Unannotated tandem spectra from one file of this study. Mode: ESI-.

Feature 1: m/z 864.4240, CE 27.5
(61.9883 100)

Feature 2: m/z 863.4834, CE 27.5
(80.9652 100),(863.4826 93),(79.9574 26),(225.0072 26),(94.9809 24),(164.9863 15),(78.9861 9),(71.0139 9),(152.9862 8),(148.9915 7),(134.9759 6),(106.9810 5),(125.0245 5),(85.0296 4)

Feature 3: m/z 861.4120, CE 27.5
(88.9881 100),(60.9931 19),(61.9883 7),(89.0245 3)

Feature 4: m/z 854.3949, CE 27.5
(61.9883 100)

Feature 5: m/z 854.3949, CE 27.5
(61.9883 100)

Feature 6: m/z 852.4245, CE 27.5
(61.9883 100)

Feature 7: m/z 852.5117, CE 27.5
(61.9883 100)

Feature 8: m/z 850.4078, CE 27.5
(61.9883 100)

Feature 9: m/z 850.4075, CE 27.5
(61.9883 100)

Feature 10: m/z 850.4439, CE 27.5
(61.9883 100)

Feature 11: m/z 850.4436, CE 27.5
(61.9883 100)

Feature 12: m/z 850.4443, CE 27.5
(61.9883 100)

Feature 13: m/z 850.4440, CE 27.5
(61.9883 100)

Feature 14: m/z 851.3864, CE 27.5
(61.9883 100),(209.1182 13),(71.0138 8),(225.1132 4),(171.1026 4),(397.1346 4)

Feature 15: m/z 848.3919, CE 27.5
(61.9883 100)

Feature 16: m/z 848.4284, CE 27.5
(61.9883 100)

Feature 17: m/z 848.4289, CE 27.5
(61.9883 100)

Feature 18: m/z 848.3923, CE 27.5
(61.9883 100)

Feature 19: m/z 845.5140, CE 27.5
(61.9883 100),(782.5184 4)

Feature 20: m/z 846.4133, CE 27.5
(61.9883 100)

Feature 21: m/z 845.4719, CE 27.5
(80.9651 100),(845.4720 82),(94.9809 20),(79.9573 20),(225.0072 17),(164.9861 12),(71.0138 11),(148.9913 8),(134.9758 8),(78.9859 7),(152.9861 6),(122.9760 4),(85.0296 4),(106.9808 4)

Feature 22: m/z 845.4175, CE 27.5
(88.9881 100),(60.9931 18),(89.0245 6),(61.9883 5),(209.1180 4)

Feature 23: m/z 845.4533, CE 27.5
(61.9883 100),(209.1182 38),(88.9881 11),(307.1914 9),(289.1809 9),(227.1287 5),(253.0930 4),(293.2119 4),(171.1028 3),(72.9931 3),(75.0087 3)

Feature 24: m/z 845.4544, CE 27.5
(61.9883 100),(88.9881 60),(209.1184 33),(60.9930 10),(71.0138 8),(307.1914 5),(227.1291 5),(225.1137 4),(207.1028 4),(59.0138 4),(253.0928 4),(89.0245 4),(169.0145 4),(171.1030 3)

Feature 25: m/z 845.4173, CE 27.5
(88.9881 100),(60.9931 18),(89.0245 7),(61.9883 5)

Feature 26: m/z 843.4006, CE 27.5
(88.9880 100),(60.9930 19),(89.0244 7),(223.1341 5),(341.2327 4),(61.9883 4),(171.1026 3)

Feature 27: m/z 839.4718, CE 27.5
(80.9651 100),(78.9589 85),(61.9883 72),(839.4594 50),(196.8938 45),(279.2319 37),(749.4189 36),(116.9280 35),(289.1811 34),(735.4005 32),(331.2292 29),(435.9205 26),(94.9812 26),(577.7329 26)

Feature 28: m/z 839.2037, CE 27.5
(300.9988 100),(302.0023 8)

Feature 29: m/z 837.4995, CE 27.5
(68.9957 100),(112.9856 75),(291.1964 29),(197.1182 17),(309.2071 17),(253.0927 7),(293.2122 7),(111.0817 5),(59.0138 4),(209.1181 4),(292.1996 4),(307.1914 4),(96.9601 4),(310.2105 3)

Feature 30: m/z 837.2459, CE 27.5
(303.0508 100),(125.0245 54),(285.0403 31),(151.0037 19),(465.1037 19),(153.0194 18),(275.0561 13),(178.9986 12),(177.0191 11),(181.0142 9),(304.0535 8),(175.0400 7),(149.0246 6),(209.0818 6)

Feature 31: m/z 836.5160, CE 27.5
(61.9883 100)

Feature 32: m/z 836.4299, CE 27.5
(61.9883 100)

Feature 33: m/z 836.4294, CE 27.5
(61.9883 100)

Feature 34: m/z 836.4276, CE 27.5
(61.9883 100)

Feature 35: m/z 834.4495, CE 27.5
(61.9883 100)

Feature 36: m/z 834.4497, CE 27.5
(61.9883 100)

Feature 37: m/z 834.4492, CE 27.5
(61.9883 100)

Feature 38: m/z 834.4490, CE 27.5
(61.9883 100)

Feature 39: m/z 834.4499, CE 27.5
(61.9883 100)

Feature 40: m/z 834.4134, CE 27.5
(61.9883 100),(307.1920 6),(289.1808 5),(309.2071 5),(197.1183 3)

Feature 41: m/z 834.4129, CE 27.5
(61.9883 100)

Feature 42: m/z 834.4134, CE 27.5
(61.9883 100)

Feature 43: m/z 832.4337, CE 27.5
(61.9883 100)

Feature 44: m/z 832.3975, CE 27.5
(61.9883 100)

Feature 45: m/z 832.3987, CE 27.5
(61.9883 100)

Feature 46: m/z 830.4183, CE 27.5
(61.9883 100)

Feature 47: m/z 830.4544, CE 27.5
(61.9883 100)

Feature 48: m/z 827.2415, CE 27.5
(675.2299 100),(169.0143 42),(125.0246 38),(676.2332 23),(523.2188 15),(123.0089 12),(61.9884 10),(209.1185 9),(107.0140 8),(505.2079 8),(151.0038 6),(168.0066 6),(139.0038 5),(140.0118 5)

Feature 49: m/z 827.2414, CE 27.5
(675.2296 100),(169.0142 45),(125.0245 41),(676.2326 21),(61.9883 16),(123.0089 13),(523.2192 12),(209.1183 9),(107.0139 8),(505.2090 7),(168.0065 7),(151.0038 6),(139.0039 6),(140.0118 5)

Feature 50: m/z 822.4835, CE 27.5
(61.9883 100)

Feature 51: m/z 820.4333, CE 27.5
(61.9883 100)

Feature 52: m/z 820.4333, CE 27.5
(61.9883 100)

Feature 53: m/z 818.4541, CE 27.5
(61.9883 100)

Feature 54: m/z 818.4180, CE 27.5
(61.9883 100)

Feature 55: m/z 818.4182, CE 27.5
(61.9883 100)

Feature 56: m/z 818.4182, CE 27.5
(61.9883 100)

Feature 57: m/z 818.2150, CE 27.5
(160.0404 100),(366.0827 46),(300.9989 17),(302.0022 6),(161.0437 5),(367.0853 5),(204.0302 4)

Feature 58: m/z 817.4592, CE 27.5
(61.9883 100),(197.1183 29),(309.2071 11),(59.0138 7),(291.1962 4),(253.0935 4),(211.1345 4),(207.1028 3)

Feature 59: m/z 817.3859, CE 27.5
(61.9883 100),(211.1339 8),(207.1024 7),(817.3828 5),(59.0138 4),(225.1131 4),(799.3762 3),(71.0138 3)

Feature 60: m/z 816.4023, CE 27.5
(61.9883 100)

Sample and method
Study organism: Toxicodendron succedaneum
Mass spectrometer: Q Exactive
Data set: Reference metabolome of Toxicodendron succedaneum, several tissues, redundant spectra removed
